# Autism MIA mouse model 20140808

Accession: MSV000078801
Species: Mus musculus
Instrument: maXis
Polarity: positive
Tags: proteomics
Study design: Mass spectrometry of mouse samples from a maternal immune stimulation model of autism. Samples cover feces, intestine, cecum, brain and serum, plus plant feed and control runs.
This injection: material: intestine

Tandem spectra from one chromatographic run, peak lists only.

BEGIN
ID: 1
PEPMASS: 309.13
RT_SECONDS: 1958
mz	Height
267.65	1.00
276.65	0.82
184.07	0.72
138.53	0.70
277.15	0.45
129.52	0.38
125.00	0.36
295.20	0.35
240.10	0.31
139.52	0.29
END

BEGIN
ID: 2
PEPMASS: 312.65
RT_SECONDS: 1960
mz	Height
276.63	1.00
52.35	0.43
255.62	0.33
240.12	0.32
125.00	0.31
138.53	0.31
288.92	0.31
182.05	0.30
278.65	0.30
135.05	0.29
END

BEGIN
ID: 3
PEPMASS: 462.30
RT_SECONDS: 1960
mz	Height
173.60	1.00
374.49	0.95
223.97	0.92
138.09	0.87
340.65	0.87
390.15	0.87
337.63	0.84
462.29	0.84
147.12	0.82
229.16	0.80
END

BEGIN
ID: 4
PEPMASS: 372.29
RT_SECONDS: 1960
mz	Height
372.30	1.00
216.95	0.58
166.01	0.53
319.12	0.48
255.36	0.47
331.65	0.47
276.65	0.43
175.50	0.42
307.87	0.41
327.88	0.41
END

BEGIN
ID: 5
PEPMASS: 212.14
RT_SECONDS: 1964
mz	Height
184.96	1.00
170.95	0.66
184.10	0.46
194.14	0.45
169.95	0.43
175.96	0.42
177.95	0.41
153.51	0.40
116.93	0.40
184.13	0.39
END

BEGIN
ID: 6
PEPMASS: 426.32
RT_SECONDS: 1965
mz	Height
417.75	1.00
391.85	0.91
280.05	0.79
292.14	0.79
389.86	0.79
256.01	0.77
312.65	0.77
403.18	0.77
414.83	0.77
395.68	0.76
END

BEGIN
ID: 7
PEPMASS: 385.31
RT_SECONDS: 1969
mz	Height
367.30	1.00
184.07	0.70
136.92	0.65
93.07	0.49
95.09	0.41
222.88	0.41
113.10	0.40
255.20	0.40
296.90	0.40
385.18	0.40
END

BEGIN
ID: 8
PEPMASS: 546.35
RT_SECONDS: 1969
mz	Height
184.08	1.00
546.35	0.52
451.51	0.50
527.52	0.47
509.50	0.42
149.10	0.40
408.49	0.39
391.31	0.37
461.72	0.37
480.17	0.37
END

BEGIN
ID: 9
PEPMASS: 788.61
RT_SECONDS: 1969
mz	Height
184.07	1.00
788.63	0.74
401.33	0.64
611.38	0.58
543.78	0.57
727.25	0.56
524.49	0.55
239.23	0.52
337.25	0.52
185.07	0.51
END

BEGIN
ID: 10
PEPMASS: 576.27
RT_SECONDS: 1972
mz	Height
576.27	1.00
326.65	0.56
534.02	0.50
573.86	0.50
527.25	0.49
556.85	0.49
501.84	0.47
409.74	0.46
219.17	0.44
495.30	0.44
END

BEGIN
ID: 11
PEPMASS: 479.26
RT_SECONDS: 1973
mz	Height
437.27	1.00
479.26	0.67
454.08	0.66
342.98	0.62
428.62	0.57
151.98	0.56
251.10	0.51
479.22	0.51
137.12	0.48
184.08	0.48
END

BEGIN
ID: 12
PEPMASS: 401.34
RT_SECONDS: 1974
mz	Height
367.30	1.00
132.05	0.60
237.20	0.58
102.09	0.52
184.08	0.52
211.96	0.50
215.18	0.49
327.27	0.49
171.12	0.48
295.25	0.47
END

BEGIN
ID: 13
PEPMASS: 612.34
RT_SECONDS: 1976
mz	Height
339.29	1.00
220.04	0.77
271.68	0.54
155.00	0.53
265.25	0.48
512.03	0.47
612.28	0.45
506.81	0.43
612.35	0.42
443.29	0.40
END

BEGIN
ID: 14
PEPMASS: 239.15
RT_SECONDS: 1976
mz	Height
215.03	1.00
185.44	0.60
204.16	0.52
222.15	0.50
235.90	0.50
200.94	0.47
204.67	0.47
216.16	0.46
140.03	0.43
97.96	0.42
END

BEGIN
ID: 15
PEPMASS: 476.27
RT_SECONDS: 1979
mz	Height
476.27	1.00
433.24	0.75
313.27	0.68
474.25	0.41
427.34	0.34
350.09	0.34
313.30	0.33
320.28	0.33
296.86	0.31
351.12	0.31
END

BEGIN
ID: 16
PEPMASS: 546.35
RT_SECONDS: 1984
mz	Height
184.07	1.00
546.36	0.67
104.10	0.37
544.76	0.36
452.18	0.36
69.05	0.34
411.13	0.33
66.26	0.33
454.32	0.32
474.59	0.32
END

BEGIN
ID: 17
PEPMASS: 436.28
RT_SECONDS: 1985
mz	Height
418.32	1.00
372.74	0.95
184.08	0.87
300.03	0.80
434.32	0.79
402.29	0.77
404.72	0.77
433.84	0.77
303.13	0.74
208.53	0.72
END

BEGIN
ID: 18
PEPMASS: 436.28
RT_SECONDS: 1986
mz	Height
422.81	1.00
433.83	0.95
315.27	0.93
226.96	0.91
384.48	0.89
268.15	0.88
405.21	0.86
255.62	0.84
341.10	0.82
209.00	0.79
END

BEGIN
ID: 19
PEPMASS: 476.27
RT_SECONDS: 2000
mz	Height
476.27	1.00
339.29	0.59
433.23	0.36
313.31	0.28
195.00	0.26
308.30	0.20
313.27	0.20
434.23	0.20
313.34	0.19
157.54	0.18
END

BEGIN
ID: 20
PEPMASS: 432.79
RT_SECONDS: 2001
mz	Height
276.65	1.00
157.54	0.97
267.65	0.46
285.66	0.46
430.73	0.38
147.53	0.36
432.79	0.33
240.09	0.28
180.97	0.28
148.53	0.27
END

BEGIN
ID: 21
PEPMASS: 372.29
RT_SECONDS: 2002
mz	Height
372.28	1.00
276.65	0.68
356.52	0.67
147.54	0.54
362.52	0.46
356.86	0.42
283.60	0.40
166.54	0.39
267.66	0.39
344.70	0.37
END

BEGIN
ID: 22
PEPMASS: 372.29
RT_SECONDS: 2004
mz	Height
372.30	1.00
370.34	0.66
286.16	0.36
64.46	0.34
361.84	0.34
370.27	0.33
362.87	0.31
277.82	0.31
329.62	0.31
370.77	0.31
END

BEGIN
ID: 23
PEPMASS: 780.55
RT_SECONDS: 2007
mz	Height
184.07	1.00
366.13	0.79
518.33	0.77
459.25	0.66
780.54	0.63
374.58	0.55
732.22	0.53
155.01	0.49
420.08	0.48
523.82	0.47
END

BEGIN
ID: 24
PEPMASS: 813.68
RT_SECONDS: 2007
mz	Height
184.07	1.00
146.99	0.30
153.07	0.27
813.69	0.26
811.60	0.25
388.31	0.22
515.32	0.22
658.92	0.22
48.65	0.22
169.39	0.21
END

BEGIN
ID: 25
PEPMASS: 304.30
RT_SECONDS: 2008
mz	Height
304.30	1.00
166.00	0.35
175.96	0.34
167.05	0.32
208.10	0.32
271.65	0.31
137.22	0.31
265.14	0.31
275.62	0.30
142.52	0.29
END

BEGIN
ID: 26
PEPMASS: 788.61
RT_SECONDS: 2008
mz	Height
788.62	1.00
184.07	0.85
685.76	0.54
71.65	0.40
607.71	0.38
145.13	0.35
204.10	0.35
654.34	0.35
339.29	0.35
476.29	0.35
END

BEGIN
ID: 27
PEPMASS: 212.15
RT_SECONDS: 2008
mz	Height
212.14	1.00
183.10	0.69
113.07	0.61
194.14	0.52
155.92	0.51
182.03	0.46
108.29	0.44
139.85	0.43
158.93	0.36
176.60	0.36
END

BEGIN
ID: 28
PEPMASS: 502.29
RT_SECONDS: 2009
mz	Height
502.29	1.00
459.24	0.97
120.98	0.46
339.28	0.45
499.38	0.45
184.07	0.44
497.31	0.41
356.85	0.39
316.23	0.37
363.28	0.35
END

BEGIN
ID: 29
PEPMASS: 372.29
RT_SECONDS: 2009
mz	Height
372.30	1.00
370.28	0.43
290.07	0.42
281.17	0.41
199.43	0.40
105.78	0.40
276.65	0.40
370.25	0.40
241.61	0.38
326.68	0.38
END

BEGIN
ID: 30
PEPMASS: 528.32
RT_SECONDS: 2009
mz	Height
528.31	1.00
518.31	0.58
441.96	0.44
172.71	0.42
511.47	0.38
185.08	0.37
397.18	0.37
406.76	0.37
181.59	0.36
385.34	0.36
END

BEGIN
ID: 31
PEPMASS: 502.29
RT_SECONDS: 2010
mz	Height
363.30	1.00
502.29	0.77
164.01	0.43
459.25	0.35
428.32	0.29
464.24	0.28
184.09	0.26
337.22	0.26
149.16	0.25
210.05	0.25
END

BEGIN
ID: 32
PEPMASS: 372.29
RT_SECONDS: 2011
mz	Height
372.30	1.00
370.27	0.35
372.33	0.34
351.14	0.29
330.64	0.25
268.64	0.25
324.67	0.25
339.67	0.25
137.72	0.24
289.64	0.23
END

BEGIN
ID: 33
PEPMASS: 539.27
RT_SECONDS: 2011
mz	Height
539.27	1.00
498.50	0.86
507.49	0.59
521.27	0.46
83.67	0.45
184.08	0.44
194.95	0.41
539.34	0.41
507.99	0.39
340.22	0.38
END

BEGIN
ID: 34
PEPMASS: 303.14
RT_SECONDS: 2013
mz	Height
280.65	1.00
289.66	0.61
241.10	0.50
240.09	0.49
281.66	0.45
281.15	0.44
281.67	0.42
290.16	0.37
282.64	0.29
184.07	0.29
END

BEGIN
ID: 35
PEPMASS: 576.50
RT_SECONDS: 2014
mz	Height
298.31	1.00
576.49	0.52
259.79	0.43
576.50	0.42
456.54	0.42
332.96	0.41
520.81	0.38
522.13	0.38
240.94	0.34
413.32	0.34
END

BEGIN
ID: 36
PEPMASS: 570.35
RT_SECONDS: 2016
mz	Height
570.37	1.00
122.06	0.81
184.07	0.65
298.30	0.63
568.33	0.60
95.09	0.50
49.70	0.48
438.81	0.44
104.12	0.43
459.84	0.43
END

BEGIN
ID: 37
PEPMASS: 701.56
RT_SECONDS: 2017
mz	Height
701.56	1.00
184.08	0.59
339.28	0.57
379.22	0.44
524.26	0.44
676.49	0.41
104.11	0.40
485.74	0.36
525.23	0.36
639.59	0.36
END

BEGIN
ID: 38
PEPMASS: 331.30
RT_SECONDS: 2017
mz	Height
240.09	1.00
57.03	0.84
138.54	0.67
281.15	0.67
184.08	0.62
300.18	0.62
309.23	0.60
136.93	0.58
321.20	0.58
242.10	0.53
END

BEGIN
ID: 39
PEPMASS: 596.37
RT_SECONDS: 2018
mz	Height
184.08	1.00
125.00	0.90
551.28	0.47
596.36	0.47
507.31	0.43
518.22	0.42
210.97	0.39
320.61	0.38
86.99	0.36
339.27	0.35
END

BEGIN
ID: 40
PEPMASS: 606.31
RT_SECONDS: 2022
mz	Height
606.31	1.00
104.11	0.66
509.25	0.59
560.80	0.36
146.99	0.29
544.33	0.28
204.09	0.28
272.01	0.28
157.33	0.27
340.29	0.27
END

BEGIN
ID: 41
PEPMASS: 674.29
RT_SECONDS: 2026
mz	Height
184.07	1.00
525.19	0.51
544.34	0.44
203.01	0.39
533.34	0.37
612.31	0.33
485.25	0.32
597.48	0.32
520.29	0.30
125.00	0.29
END

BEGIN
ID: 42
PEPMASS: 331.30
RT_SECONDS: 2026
mz	Height
280.66	1.00
281.16	0.90
125.00	0.75
184.07	0.55
318.71	0.54
321.22	0.54
157.55	0.51
272.15	0.50
157.54	0.49
289.65	0.47
END

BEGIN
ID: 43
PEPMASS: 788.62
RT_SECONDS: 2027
mz	Height
184.07	1.00
601.51	0.42
788.61	0.41
544.34	0.37
542.85	0.37
647.51	0.37
264.98	0.33
786.67	0.31
649.55	0.29
241.19	0.29
END

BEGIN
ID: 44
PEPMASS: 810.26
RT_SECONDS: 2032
mz	Height
184.07	1.00
623.50	0.31
810.57	0.27
266.29	0.22
810.62	0.20
542.35	0.19
368.37	0.18
386.19	0.18
485.27	0.18
544.33	0.18
END

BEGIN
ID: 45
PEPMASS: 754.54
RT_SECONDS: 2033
mz	Height
184.08	1.00
754.49	0.57
265.16	0.49
256.18	0.45
135.12	0.44
535.12	0.43
712.13	0.43
104.11	0.43
133.10	0.42
637.75	0.40
END

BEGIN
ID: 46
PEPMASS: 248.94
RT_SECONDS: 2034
mz	Height
212.64	1.00
212.15	0.78
203.14	0.72
232.66	0.65
221.15	0.58
152.02	0.44
194.63	0.39
237.15	0.39
215.15	0.38
211.10	0.37
END

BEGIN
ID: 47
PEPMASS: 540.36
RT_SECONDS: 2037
mz	Height
540.37	1.00
485.26	0.28
387.11	0.24
161.85	0.22
448.85	0.22
269.18	0.21
509.98	0.21
184.12	0.21
536.99	0.21
405.69	0.20
END

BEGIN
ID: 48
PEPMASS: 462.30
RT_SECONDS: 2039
mz	Height
460.44	1.00
274.11	0.97
349.08	0.95
268.64	0.81
441.35	0.80
322.45	0.77
137.05	0.73
409.07	0.72
415.12	0.72
332.30	0.70
END

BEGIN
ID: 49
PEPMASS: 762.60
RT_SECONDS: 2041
mz	Height
184.07	1.00
660.66	0.99
101.07	0.90
205.15	0.85
719.42	0.76
421.26	0.74
526.24	0.74
735.91	0.71
212.15	0.66
592.15	0.66
END

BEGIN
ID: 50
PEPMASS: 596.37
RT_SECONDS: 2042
mz	Height
596.35	1.00
184.08	0.70
596.39	0.65
125.01	0.64
185.08	0.58
425.57	0.53
434.52	0.51
361.17	0.50
594.28	0.48
436.23	0.47
END

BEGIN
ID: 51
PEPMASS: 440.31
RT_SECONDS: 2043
mz	Height
440.31	1.00
397.27	0.61
179.54	0.56
214.22	0.50
438.58	0.50
430.81	0.44
95.09	0.42
341.24	0.41
238.89	0.40
266.28	0.38
END

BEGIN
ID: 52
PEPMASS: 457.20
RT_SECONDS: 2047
mz	Height
184.07	1.00
280.68	0.91
290.15	0.72
269.14	0.70
413.25	0.70
313.27	0.66
457.32	0.66
437.17	0.64
279.17	0.59
321.28	0.59
END

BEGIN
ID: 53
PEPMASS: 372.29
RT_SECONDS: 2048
mz	Height
372.29	1.00
268.31	0.39
265.26	0.28
268.33	0.28
173.37	0.27
369.20	0.27
266.27	0.27
136.94	0.25
372.37	0.25
63.65	0.24
END

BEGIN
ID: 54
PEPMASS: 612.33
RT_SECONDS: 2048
mz	Height
544.35	1.00
485.26	0.61
545.34	0.41
556.87	0.36
339.29	0.34
612.28	0.34
145.52	0.33
217.11	0.32
343.21	0.32
573.38	0.32
END

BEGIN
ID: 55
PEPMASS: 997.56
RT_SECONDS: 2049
mz	Height
522.35	1.00
523.36	0.29
524.27	0.15
673.53	0.11
997.57	0.10
184.08	0.10
502.29	0.08
524.36	0.08
875.42	0.08
400.58	0.07
END

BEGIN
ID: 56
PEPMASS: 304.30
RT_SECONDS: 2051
mz	Height
290.15	1.00
304.30	0.95
184.07	0.68
281.66	0.64
281.15	0.62
157.53	0.58
158.04	0.58
267.36	0.58
212.23	0.56
216.97	0.56
END

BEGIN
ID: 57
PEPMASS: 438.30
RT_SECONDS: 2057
mz	Height
438.30	1.00
264.29	0.41
418.84	0.36
395.26	0.36
159.07	0.34
284.33	0.31
435.16	0.31
136.93	0.31
390.74	0.31
434.75	0.31
END

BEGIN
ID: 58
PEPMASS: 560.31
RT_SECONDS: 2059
mz	Height
475.21	1.00
518.25	0.89
560.30	0.72
339.28	0.60
457.21	0.48
508.76	0.48
419.23	0.40
176.99	0.38
475.22	0.36
146.97	0.35
END

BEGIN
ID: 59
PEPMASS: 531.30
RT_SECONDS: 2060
mz	Height
508.77	1.00
389.29	0.97
389.30	0.92
184.08	0.91
523.36	0.61
531.30	0.60
202.54	0.59
522.35	0.58
518.26	0.52
524.29	0.52
END

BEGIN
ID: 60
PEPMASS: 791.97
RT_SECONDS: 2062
mz	Height
544.34	1.00
485.26	0.42
486.26	0.41
184.07	0.35
545.33	0.30
791.96	0.29
788.60	0.27
442.94	0.18
480.33	0.17
524.26	0.17
END
